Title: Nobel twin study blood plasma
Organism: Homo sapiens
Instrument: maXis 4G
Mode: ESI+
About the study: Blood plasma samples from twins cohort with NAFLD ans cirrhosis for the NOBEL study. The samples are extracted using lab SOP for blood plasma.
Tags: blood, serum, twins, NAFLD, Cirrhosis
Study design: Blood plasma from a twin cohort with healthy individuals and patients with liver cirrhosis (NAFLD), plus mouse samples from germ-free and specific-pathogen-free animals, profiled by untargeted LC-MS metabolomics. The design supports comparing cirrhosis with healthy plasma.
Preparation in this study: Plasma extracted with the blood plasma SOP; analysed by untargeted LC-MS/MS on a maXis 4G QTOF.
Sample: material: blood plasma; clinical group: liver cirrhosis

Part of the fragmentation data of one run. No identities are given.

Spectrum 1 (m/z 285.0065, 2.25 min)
#1 117.057	165
#2 143.073	201
#3 144.041	55
#4 145.051	80
#5 169.051	56
#6 187.065	43
#7 222.981	35
#8 223.968	198
#9 225.970	342
#10 237.004	33
#11 238.999	31
#12 265.984	213
#13 266.980	52
#14 267.979	999
#15 268.988	47
#16 283.004	51
#17 285.008	133

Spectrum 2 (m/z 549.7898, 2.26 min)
#1 110.072	416
#2 112.991	179
#3 115.958	281
#4 175.094	193
#5 175.120	277
#6 210.833	182
#7 212.915	288
#8 299.059	168
#9 316.941	153
#10 320.920	197
#11 342.924	251
#12 402.477	208
#13 453.277	204
#14 491.748	211
#15 494.052	157
#16 498.515	419
#17 507.496	273
#18 526.448	179
#19 526.505	248
#20 526.994	999
#21 527.483	445
#22 549.790	587

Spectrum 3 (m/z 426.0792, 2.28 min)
#1 119.085	117
#2 120.078	129
#3 150.089	117
#4 161.030	185
#5 182.066	666
#6 213.115	125
#7 231.865	197
#8 233.078	110
#9 250.110	155
#10 264.230	110
#11 279.085	151
#12 305.098	132
#13 313.142	117
#14 346.120	999
#15 347.094	110
#16 347.127	420
#17 348.112	216
#18 356.074	114
#19 375.035	110
#20 381.131	121
#21 403.344	125
#22 426.085	605

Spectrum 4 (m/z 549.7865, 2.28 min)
#1 95.013	230
#2 115.962	245
#3 131.002	138
#4 226.101	123
#5 229.922	202
#6 238.995	101
#7 241.105	113
#8 295.117	113
#9 297.927	144
#10 302.120	107
#11 314.165	107
#12 375.040	107
#13 401.056	132
#14 484.173	123
#15 497.083	113
#16 507.510	147
#17 508.030	144
#18 518.602	135
#19 521.322	202
#20 526.991	797
#21 528.003	159
#22 549.791	999

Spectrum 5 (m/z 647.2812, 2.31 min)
#1 122.076	121
#2 123.049	84
#3 165.097	192
#4 171.062	87
#5 244.133	116
#6 247.142	150
#7 247.930	90
#8 248.150	82
#9 249.046	82
#10 256.857	92
#11 302.919	103
#12 320.215	82
#13 389.045	171
#14 441.911	103
#15 471.249	582
#16 472.258	100
#17 492.081	84
#18 512.974	108
#19 537.002	113
#20 543.970	121
#21 626.007	92
#22 647.276	999

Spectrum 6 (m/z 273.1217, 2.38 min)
#1 85.029	69
#2 136.994	69
#3 144.960	61
#4 147.167	79
#5 152.933	63
#6 154.142	61
#7 169.054	82
#8 184.170	56
#9 184.974	84
#10 186.097	90
#11 191.021	77
#12 191.036	94
#13 192.068	27
#14 202.112	82
#15 208.031	42
#16 212.953	61
#17 273.122	999

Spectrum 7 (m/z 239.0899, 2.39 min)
#1 84.088	108
#2 84.959	161
#3 85.101	122
#4 99.034	80
#5 115.078	126
#6 135.862	70
#7 151.114	108
#8 155.031	115
#9 157.023	122
#10 157.104	80
#11 170.913	150
#12 172.998	140
#13 174.975	42
#14 181.087	94
#15 183.912	91
#16 187.932	119
#17 197.073	105
#18 204.100	122
#19 209.125	42
#20 211.937	126
#21 239.087	999

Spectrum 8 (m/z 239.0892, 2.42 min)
#1 83.050	154
#2 100.934	163
#3 132.908	90
#4 154.983	51
#5 168.926	159
#6 177.167	150
#7 179.143	150
#8 179.908	137
#9 180.056	171
#10 181.050	154
#11 184.094	146
#12 194.948	116
#13 210.160	137
#14 214.940	86
#15 215.022	150
#16 217.046	99
#17 220.917	129
#18 221.006	120
#19 229.954	167
#20 233.058	197
#21 234.041	64
#22 239.091	999

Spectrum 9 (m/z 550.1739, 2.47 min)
#1 115.038	169
#2 115.960	559
#3 131.014	192
#4 149.026	158
#5 222.096	165
#6 249.127	214
#7 294.190	225
#8 329.076	225
#9 347.145	161
#10 367.945	180
#11 371.126	161
#12 374.139	297
#13 394.864	169
#14 433.951	210
#15 480.477	161
#16 496.473	165
#17 498.994	252
#18 507.500	372
#19 525.999	218
#20 526.992	999
#21 540.552	203
#22 550.174	608

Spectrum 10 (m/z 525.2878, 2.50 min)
#1 111.006	111
#2 154.938	127
#3 155.087	108
#4 186.957	94
#5 187.942	125
#6 201.045	89
#7 218.116	138
#8 223.129	89
#9 229.118	91
#10 271.076	91
#11 283.948	94
#12 334.081	136
#13 352.946	108
#14 386.652	83
#15 399.025	94
#16 410.120	102
#17 461.011	100
#18 502.500	138
#19 505.270	119
#20 507.990	94
#21 522.138	97
#22 525.285	999

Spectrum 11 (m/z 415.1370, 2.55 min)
#1 93.125	192
#2 116.996	242
#3 175.003	224
#4 175.060	187
#5 189.025	205
#6 193.079	182
#7 214.051	365
#8 217.056	182
#9 218.012	169
#10 219.063	999
#11 227.143	228
#12 228.996	187
#13 236.976	173
#14 250.179	182
#15 271.053	246
#16 283.103	283
#17 289.056	192
#18 323.017	196
#19 345.104	178
#20 349.046	224
#21 366.196	164
#22 403.012	173

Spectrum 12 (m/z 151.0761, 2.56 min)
#1 101.007	86
#2 101.021	122
#3 107.081	72
#4 115.031	129
#5 118.045	105
#6 118.066	141
#7 119.047	41
#8 122.982	60
#9 123.062	124
#10 128.022	83
#11 131.935	88
#12 132.003	279
#13 135.044	74
#14 149.005	126
#15 151.079	999

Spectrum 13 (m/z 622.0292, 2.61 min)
#1 206.117	76
#2 225.930	24
#3 228.908	24
#4 233.131	81
#5 245.936	45
#6 247.935	23
#7 254.925	21
#8 289.938	26
#9 309.952	27
#10 316.943	21
#11 331.959	34
#12 351.964	29
#13 393.967	31
#14 415.970	32
#15 443.258	149
#16 477.975	21
#17 540.003	70
#18 557.972	22
#19 558.027	41
#20 619.284	208
#21 620.291	78
#22 622.031	999

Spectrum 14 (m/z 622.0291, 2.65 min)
#1 206.118	36
#2 227.926	44
#3 229.920	25
#4 233.128	235
#5 234.130	33
#6 247.934	22
#7 248.918	29
#8 267.938	22
#9 289.944	34
#10 384.205	93
#11 385.208	32
#12 393.973	21
#13 413.977	34
#14 443.256	209
#15 444.262	100
#16 475.990	27
#17 477.991	53
#18 540.004	55
#19 541.014	22
#20 619.286	347
#21 620.288	192
#22 622.030	999

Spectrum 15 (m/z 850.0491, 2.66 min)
#1 141.182	38
#2 167.956	38
#3 175.986	59
#4 247.937	50
#5 254.973	38
#6 297.930	52
#7 356.966	36
#8 360.901	38
#9 431.945	33
#10 451.949	56
#11 503.926	42
#12 521.917	33
#13 523.817	43
#14 564.936	41
#15 606.418	42
#16 675.979	83
#17 676.026	44
#18 726.920	36
#19 807.999	999
#20 808.281	52
#21 809.007	195
#22 850.055	193

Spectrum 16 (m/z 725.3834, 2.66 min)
#1 133.086	125
#2 159.067	162
#3 159.094	267
#4 173.125	241
#5 215.083	313
#6 266.158	125
#7 346.931	125
#8 359.201	125
#9 395.213	168
#10 417.228	195
#11 420.015	145
#12 448.444	148
#13 477.954	152
#14 484.242	135
#15 515.260	139
#16 524.252	208
#17 559.776	247
#18 594.272	129
#19 629.339	175
#20 645.360	162
#21 666.050	139
#22 725.377	999

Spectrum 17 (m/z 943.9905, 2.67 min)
#1 175.034	158
#2 294.165	57
#3 295.003	63
#4 296.995	83
#5 328.061	54
#6 355.216	48
#7 402.859	57
#8 485.053	48
#9 495.204	54
#10 511.201	85
#11 563.940	48
#12 574.331	69
#13 578.984	51
#14 592.021	56
#15 594.965	56
#16 759.805	65
#17 774.847	53
#18 789.045	50
#19 789.575	50
#20 825.903	63
#21 942.473	56
#22 943.995	999

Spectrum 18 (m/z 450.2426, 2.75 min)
#1 86.096	881
#2 132.101	999
#3 156.075	224
#4 157.016	163
#5 159.093	262
#6 165.087	156
#7 174.058	209
#8 199.043	160
#9 205.053	156
#10 273.163	319
#11 277.140	296
#12 294.163	289
#13 301.168	148
#14 340.855	198
#15 358.142	163
#16 366.698	175
#17 391.074	228
#18 405.069	156
#19 408.136	213
#20 417.199	167
#21 435.913	160
#22 448.170	152

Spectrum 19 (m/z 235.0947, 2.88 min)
#1 101.061	159
#2 128.988	64
#3 134.886	62
#4 149.018	93
#5 160.023	83
#6 167.043	81
#7 170.950	45
#8 171.084	66
#9 173.097	43
#10 176.974	64
#11 177.005	76
#12 185.023	85
#13 197.011	133
#14 213.947	76
#15 227.038	76
#16 235.094	999

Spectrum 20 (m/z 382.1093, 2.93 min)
#1 159.119	34
#2 177.130	56
#3 203.052	35
#4 296.062	31
#5 302.154	999
#6 303.154	169
#7 304.161	67
#8 320.169	140
#9 379.241	33
#10 382.113	624

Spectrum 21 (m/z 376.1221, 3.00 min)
#1 132.054	126
#2 149.070	95
#3 165.107	103
#4 185.167	98
#5 201.026	95
#6 205.110	151
#7 219.116	151
#8 221.092	98
#9 222.951	98
#10 230.108	146
#11 234.111	205
#12 249.127	429
#13 258.861	136
#14 265.125	162
#15 291.006	121
#16 294.189	365
#17 295.194	187
#18 296.167	365
#19 329.086	180
#20 349.959	113
#21 374.144	999
#22 376.126	786

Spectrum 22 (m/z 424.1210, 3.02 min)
#1 154.046	64
#2 167.052	44
#3 174.054	170
#4 191.054	33
#5 198.054	274
#6 209.065	62
#7 214.070	40
#8 227.078	95
#9 228.087	30
#10 240.064	38
#11 269.084	34
#12 347.072	42
#13 364.100	78
#14 406.111	999
#15 407.116	227
#16 424.124	89

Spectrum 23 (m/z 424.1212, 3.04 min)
#1 127.034	93
#2 138.030	41
#3 151.038	39
#4 154.048	59
#5 159.040	44
#6 167.053	30
#7 174.054	342
#8 175.055	36
#9 178.047	35
#10 198.051	513
#11 199.041	65
#12 209.062	75
#13 227.079	179
#14 228.085	52
#15 233.066	32
#16 251.076	40
#17 347.074	92
#18 364.098	108
#19 365.098	33
#20 406.112	999
#21 407.113	181

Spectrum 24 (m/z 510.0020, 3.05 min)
#1 120.977	391
#2 130.990	422
#3 185.080	371
#4 189.056	464
#5 191.026	464
#6 205.123	401
#7 225.108	680
#8 253.094	422
#9 268.900	474
#10 271.114	999
#11 287.090	690
#12 287.128	474
#13 292.947	443
#14 307.041	494
#15 375.181	803
#16 404.704	422
#17 416.508	464
#18 420.035	412
#19 470.493	494
#20 478.356	412
#21 478.510	464
#22 497.362	412

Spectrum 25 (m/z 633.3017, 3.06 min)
#1 108.061	53
#2 130.982	40
#3 134.040	44
#4 135.007	40
#5 149.060	95
#6 163.075	54
#7 166.065	38
#8 167.064	40
#9 181.086	674
#10 182.090	170
#11 189.051	44
#12 234.143	38
#13 253.093	42
#14 277.189	581
#15 362.919	38
#16 397.275	60
#17 441.235	51
#18 453.227	95
#19 457.270	290
#20 458.275	156
#21 537.156	42
#22 633.304	999

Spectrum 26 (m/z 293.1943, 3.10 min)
#1 143.096	302
#2 153.071	121
#3 156.140	550
#4 171.066	258
#5 194.084	492
#6 202.125	351
#7 205.110	134
#8 211.129	597
#9 212.095	843
#10 212.135	164
#11 213.100	164
#12 220.135	762
#13 230.108	775
#14 235.127	141
#15 239.107	168
#16 248.117	519
#17 257.112	115
#18 279.689	999
#19 279.766	111
#20 280.193	260
#21 280.693	155
#22 293.192	486

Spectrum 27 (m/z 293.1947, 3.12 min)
#1 113.072	128
#2 127.038	106
#3 138.131	101
#4 156.138	98
#5 175.062	103
#6 189.078	106
#7 193.133	98
#8 197.132	116
#9 202.106	171
#10 211.129	435
#11 212.095	272
#12 220.134	853
#13 230.106	765
#14 248.115	506
#15 249.126	131
#16 257.117	154
#17 266.100	106
#18 266.180	133
#19 279.690	999
#20 280.191	174
#21 289.188	111
#22 293.195	347

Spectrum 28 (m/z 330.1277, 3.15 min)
#1 120.082	108
#2 135.001	37
#3 136.076	111
#4 149.071	158
#5 150.091	343
#6 157.021	45
#7 162.076	48
#8 180.045	44
#9 182.062	341
#10 184.064	50
#11 198.956	41
#12 209.065	37
#13 240.109	40
#14 242.085	35
#15 274.918	40
#16 277.111	39
#17 278.897	35
#18 280.108	53
#19 297.149	108
#20 302.961	50
#21 328.108	42
#22 330.130	999

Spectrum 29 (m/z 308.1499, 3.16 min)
#1 81.066	144
#2 93.069	144
#3 119.105	119
#4 160.989	202
#5 161.085	159
#6 177.092	224
#7 177.126	170
#8 217.123	173
#9 219.944	115
#10 221.149	126
#11 225.085	126
#12 227.225	137
#13 235.117	173
#14 239.116	188
#15 249.018	133
#16 253.063	130
#17 258.971	162
#18 267.070	126
#19 267.166	144
#20 268.105	133
#21 277.018	209
#22 308.149	999

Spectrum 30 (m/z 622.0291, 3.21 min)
#1 150.069	25
#2 165.091	68
#3 186.964	27
#4 227.922	30
#5 228.912	59
#6 232.920	27
#7 246.922	78
#8 267.942	53
#9 288.940	35
#10 290.924	44
#11 309.950	38
#12 331.955	65
#13 373.966	46
#14 393.964	55
#15 443.253	68
#16 455.994	26
#17 477.991	54
#18 540.005	101
#19 558.018	29
#20 619.287	102
#21 620.301	30
#22 622.031	999

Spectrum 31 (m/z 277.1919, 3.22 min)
#1 122.099	57
#2 150.067	52
#3 151.076	189
#4 152.077	31
#5 165.091	193
#6 166.093	25
#7 177.091	156
#8 179.106	37
#9 187.101	35
#10 203.093	47
#11 214.123	55
#12 217.112	55
#13 218.120	88
#14 219.116	56
#15 233.129	25
#16 233.156	26
#17 234.137	149
#18 243.139	44
#19 245.140	52
#20 260.166	321
#21 261.169	44
#22 277.192	999

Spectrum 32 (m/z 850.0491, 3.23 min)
#1 175.987	97
#2 185.949	56
#3 225.934	117
#4 227.921	117
#5 235.878	53
#6 236.955	122
#7 245.936	113
#8 296.940	57
#9 319.921	52
#10 320.917	52
#11 370.981	100
#12 431.949	60
#13 447.339	52
#14 563.973	72
#15 639.098	54
#16 655.973	88
#17 675.981	171
#18 690.031	57
#19 808.003	999
#20 809.002	200
#21 810.000	57
#22 850.040	349

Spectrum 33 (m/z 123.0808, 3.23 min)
#1 96.994	104
#2 113.965	107
#3 123.082	999

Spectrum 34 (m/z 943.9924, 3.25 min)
#1 129.053	50
#2 202.201	51
#3 203.048	55
#4 239.130	68
#5 250.166	44
#6 252.071	54
#7 256.234	49
#8 280.116	46
#9 320.798	51
#10 431.007	55
#11 466.208	60
#12 486.249	75
#13 531.180	61
#14 571.883	55
#15 579.919	47
#16 617.270	46
#17 625.274	97
#18 688.070	64
#19 766.945	50
#20 828.521	71
#21 829.116	50
#22 943.989	999

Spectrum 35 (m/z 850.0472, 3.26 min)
#1 147.054	49
#2 165.089	115
#3 171.951	49
#4 173.994	59
#5 175.990	51
#6 186.963	53
#7 245.937	127
#8 319.930	49
#9 459.224	48
#10 463.250	51
#11 471.946	63
#12 523.957	69
#13 563.584	59
#14 635.966	74
#15 668.622	51
#16 675.983	71
#17 716.182	49
#18 720.487	52
#19 730.914	48
#20 808.003	999
#21 809.009	94
#22 850.047	167

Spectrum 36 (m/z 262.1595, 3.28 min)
#1 97.066	232
#2 111.077	207
#3 139.989	220
#4 140.010	251
#5 143.108	264
#6 147.040	214
#7 159.966	226
#8 176.979	258
#9 178.094	377
#10 179.012	264
#11 180.018	308
#12 191.085	578
#13 204.078	226
#14 205.082	333
#15 205.099	453
#16 215.021	207
#17 215.086	999
#18 216.095	773
#19 217.095	214
#20 232.124	314
#21 243.103	220
#22 260.164	295

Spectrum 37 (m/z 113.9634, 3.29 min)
#1 83.992	93
#2 90.946	93
#3 96.053	141
#4 97.066	117
#5 113.965	999

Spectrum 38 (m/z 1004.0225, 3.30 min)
#1 126.054	80
#2 196.943	75
#3 242.985	125
#4 294.909	82
#5 300.081	94
#6 350.188	78
#7 358.956	82
#8 395.190	87
#9 406.832	103
#10 432.985	78
#11 467.030	91
#12 546.077	78
#13 688.116	96
#14 698.060	125
#15 715.124	98
#16 721.942	128
#17 769.128	87
#18 861.078	84
#19 922.004	107
#20 943.871	103
#21 943.989	999
#22 944.991	294

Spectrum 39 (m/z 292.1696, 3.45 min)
#1 84.083	348
#2 91.055	80
#3 123.083	93
#4 164.930	77
#5 178.077	162
#6 191.082	95
#7 203.085	100
#8 204.094	173
#9 215.092	89
#10 217.118	75
#11 219.114	77
#12 222.897	77
#13 222.983	77
#14 230.106	97
#15 233.045	77
#16 236.754	106
#17 239.145	84
#18 245.974	82
#19 285.124	75
#20 287.142	89
#21 290.288	86
#22 292.172	999

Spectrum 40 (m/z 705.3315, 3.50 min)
#1 215.075	58
#2 233.086	55
#3 243.069	42
#4 251.095	42
#5 261.082	105
#6 279.092	89
#7 297.103	92
#8 447.186	49
#9 465.195	431
#10 466.198	116
#11 483.207	999
#12 484.211	288
#13 485.213	67
#14 501.217	32

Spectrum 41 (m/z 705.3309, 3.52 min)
#1 159.117	34
#2 215.074	71
#3 217.090	31
#4 233.082	75
#5 239.063	31
#6 245.126	32
#7 251.099	70
#8 261.079	164
#9 279.088	52
#10 281.067	38
#11 297.100	169
#12 301.099	32
#13 447.180	57
#14 465.195	373
#15 466.198	97
#16 483.207	999
#17 484.208	309
#18 485.214	56
#19 655.318	34

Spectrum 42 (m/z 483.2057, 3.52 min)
#1 87.100	102
#2 117.066	102
#3 123.988	99
#4 197.062	107
#5 215.078	138
#6 223.142	130
#7 235.097	99
#8 249.082	277
#9 261.093	121
#10 262.085	186
#11 279.090	186
#12 288.029	147
#13 297.102	245
#14 305.258	127
#15 319.195	102
#16 337.053	99
#17 359.105	104
#18 363.187	141
#19 375.176	104
#20 448.222	113
#21 465.196	268
#22 483.206	999

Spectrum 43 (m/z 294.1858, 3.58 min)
#1 119.089	127
#2 133.109	114
#3 145.103	133
#4 150.066	127
#5 171.013	130
#6 177.168	111
#7 190.999	124
#8 200.974	127
#9 201.071	120
#10 203.111	146
#11 208.089	130
#12 214.966	120
#13 233.077	114
#14 234.103	114
#15 235.129	169
#16 252.974	107
#17 253.228	130
#18 258.130	120
#19 259.069	179
#20 269.194	130
#21 276.829	127
#22 294.183	999

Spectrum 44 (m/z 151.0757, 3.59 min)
#1 79.016	90
#2 93.071	68
#3 107.085	68
#4 108.056	59
#5 119.054	109
#6 128.986	66
#7 132.011	74
#8 133.003	92
#9 133.920	61
#10 151.074	999

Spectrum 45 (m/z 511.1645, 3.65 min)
#1 175.043	173
#2 193.055	106
#3 211.065	34
#4 231.071	40
#5 249.079	50
#6 275.060	536
#7 276.063	77
#8 293.070	999
#9 294.073	186
#10 295.071	31
#11 311.080	242
#12 511.165	820

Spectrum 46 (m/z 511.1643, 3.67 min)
#1 175.042	242
#2 193.055	149
#3 194.057	35
#4 229.057	38
#5 231.070	85
#6 249.083	52
#7 265.072	36
#8 267.088	42
#9 275.060	569
#10 276.064	83
#11 293.070	999
#12 294.071	181
#13 311.079	211
#14 312.082	63
#15 511.166	859

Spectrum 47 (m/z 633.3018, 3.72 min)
#1 78.046	77
#2 119.083	59
#3 123.042	69
#4 149.059	85
#5 154.932	64
#6 157.085	70
#7 166.057	134
#8 181.089	638
#9 182.088	145
#10 225.138	58
#11 228.837	66
#12 259.094	58
#13 275.137	56
#14 315.052	62
#15 329.152	66
#16 345.147	77
#17 381.021	69
#18 388.165	80
#19 430.035	61
#20 457.278	329
#21 521.277	61
#22 633.306	999

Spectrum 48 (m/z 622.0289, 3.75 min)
#1 164.951	17
#2 184.965	19
#3 190.989	17
#4 208.920	20
#5 228.905	22
#6 247.943	18
#7 248.917	20
#8 250.927	28
#9 267.939	24
#10 269.933	19
#11 287.943	35
#12 289.939	20
#13 329.955	34
#14 336.954	24
#15 354.924	21
#16 393.965	34
#17 413.973	31
#18 415.969	17
#19 475.991	31
#20 477.990	30
#21 540.001	122
#22 622.030	999

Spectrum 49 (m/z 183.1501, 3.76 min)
#1 84.957	93
#2 97.969	63
#3 102.969	93
#4 113.967	61
#5 114.985	81
#6 141.960	204
#7 142.959	189
#8 142.999	71
#9 143.958	63
#10 151.084	119
#11 153.957	88
#12 155.149	96
#13 156.140	999
#14 159.972	636
#15 161.011	126
#16 177.980	98
#17 183.148	585

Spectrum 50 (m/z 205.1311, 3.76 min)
#1 75.023	114
#2 77.001	134
#3 84.959	236
#4 103.057	181
#5 119.001	157
#6 146.103	98
#7 163.067	94
#8 163.120	130
#9 164.028	150
#10 178.122	134
#11 180.982	83
#12 196.128	106
#13 201.052	138
#14 205.129	999

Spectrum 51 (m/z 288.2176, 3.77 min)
#1 84.080	40
#2 85.030	277
#3 86.032	30
#4 91.885	28
#5 93.074	36
#6 124.083	24
#7 139.007	54
#8 143.094	33
#9 152.997	37
#10 166.094	35
#11 166.953	29
#12 185.881	37
#13 203.089	35
#14 215.020	46
#15 223.096	27
#16 229.140	104
#17 237.020	52
#18 255.036	33
#19 265.081	62
#20 265.872	37
#21 269.169	25
#22 288.220	999

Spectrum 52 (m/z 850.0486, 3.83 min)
#1 155.985	34
#2 164.963	40
#3 175.989	65
#4 225.929	52
#5 227.104	62
#6 228.909	39
#7 232.919	60
#8 248.915	60
#9 264.945	36
#10 299.930	48
#11 322.986	34
#12 359.955	48
#13 378.951	47
#14 391.938	43
#15 523.012	43
#16 523.958	49
#17 628.137	43
#18 675.967	42
#19 808.003	999
#20 809.002	188
#21 810.006	56
#22 850.047	154

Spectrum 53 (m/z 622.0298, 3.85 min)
#1 131.088	31
#2 161.134	50
#3 168.002	43
#4 245.935	31
#5 247.924	30
#6 269.934	76
#7 287.938	33
#8 289.945	38
#9 309.955	42
#10 332.941	33
#11 337.251	35
#12 393.972	78
#13 412.290	136
#14 413.288	52
#15 413.978	59
#16 430.293	30
#17 448.304	30
#18 455.991	35
#19 477.991	39
#20 540.016	70
#21 588.318	36
#22 622.029	999

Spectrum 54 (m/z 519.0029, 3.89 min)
#1 203.074	141
#2 207.112	172
#3 215.088	148
#4 216.096	331
#5 251.919	141
#6 262.151	148
#7 288.143	144
#8 300.899	176
#9 302.155	338
#10 306.150	355
#11 311.189	162
#12 343.160	334
#13 344.173	148
#14 346.141	489
#15 438.261	197
#16 442.481	151
#17 443.251	232
#18 473.138	141
#19 498.492	366
#20 507.447	144
#21 507.496	999
#22 516.514	197

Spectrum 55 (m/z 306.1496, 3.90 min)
#1 76.041	175
#2 88.038	162
#3 96.087	201
#4 129.110	162
#5 152.840	209
#6 175.140	188
#7 213.858	149
#8 215.091	188
#9 216.087	149
#10 219.117	299
#11 220.076	184
#12 231.116	999
#13 232.126	376
#14 258.829	209
#15 262.139	184
#16 263.170	179
#17 269.017	158
#18 272.120	154
#19 288.153	209
#20 296.086	201
#21 299.067	162
#22 301.053	175

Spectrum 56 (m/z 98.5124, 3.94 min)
#1 96.010	999

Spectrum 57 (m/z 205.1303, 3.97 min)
#1 87.044	98
#2 91.051	54
#3 106.991	103
#4 107.067	67
#5 120.085	51
#6 124.081	90
#7 144.989	57
#8 145.069	88
#9 145.105	221
#10 159.114	149
#11 160.023	82
#12 161.125	75
#13 162.986	124
#14 163.027	106
#15 163.075	363
#16 163.113	121
#17 164.075	90
#18 178.125	70
#19 181.127	221
#20 186.095	88
#21 197.047	90
#22 205.134	999

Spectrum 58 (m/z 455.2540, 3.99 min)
#1 80.949	53
#2 137.062	193
#3 137.095	57
#4 151.107	53
#5 165.055	939
#6 166.058	67
#7 177.091	44
#8 181.059	39
#9 181.086	39
#10 205.093	46
#11 231.087	50
#12 232.120	43
#13 245.118	40
#14 247.131	45
#15 255.114	51
#16 261.171	48
#17 277.095	54
#18 291.203	38
#19 303.206	200
#20 403.277	43
#21 425.236	40
#22 455.257	999

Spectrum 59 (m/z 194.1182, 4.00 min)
#1 111.082	359
#2 115.076	201
#3 139.053	220
#4 144.095	134
#5 175.095	148
#6 175.111	163
#7 178.021	167
#8 194.116	999

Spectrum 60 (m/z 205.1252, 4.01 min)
#1 84.045	33
#2 107.048	125
#3 117.072	74
#4 118.074	28
#5 119.085	80
#6 128.012	37
#7 129.071	28
#8 145.062	26
#9 159.000	42
#10 159.118	277
#11 160.119	37
#12 163.002	38
#13 163.054	26
#14 163.077	670
#15 164.115	26
#16 171.081	30
#17 177.090	52
#18 178.118	52
#19 186.097	28
#20 187.095	51
#21 199.032	26
#22 205.127	999

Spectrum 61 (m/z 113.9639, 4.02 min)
#1 90.946	208
#2 113.964	999

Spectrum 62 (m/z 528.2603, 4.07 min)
#1 154.065	85
#2 155.060	67
#3 197.082	999
#4 199.151	69
#5 237.118	78
#6 260.163	73
#7 303.147	67
#8 305.925	73
#9 311.244	73
#10 325.095	104
#11 327.093	73
#12 332.232	81
#13 335.184	140
#14 336.183	192
#15 337.251	116
#16 348.932	67
#17 369.199	73
#18 414.312	93
#19 449.238	85
#20 498.492	140
#21 507.512	138
#22 528.256	140

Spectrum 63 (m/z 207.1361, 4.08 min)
#1 82.065	70
#2 83.049	70
#3 97.062	83
#4 115.052	134
#5 119.084	55
#6 123.021	77
#7 134.063	75
#8 138.071	75
#9 140.087	68
#10 143.046	92
#11 165.111	89
#12 175.071	96
#13 177.969	77
#14 181.986	104
#15 184.990	87
#16 207.136	999
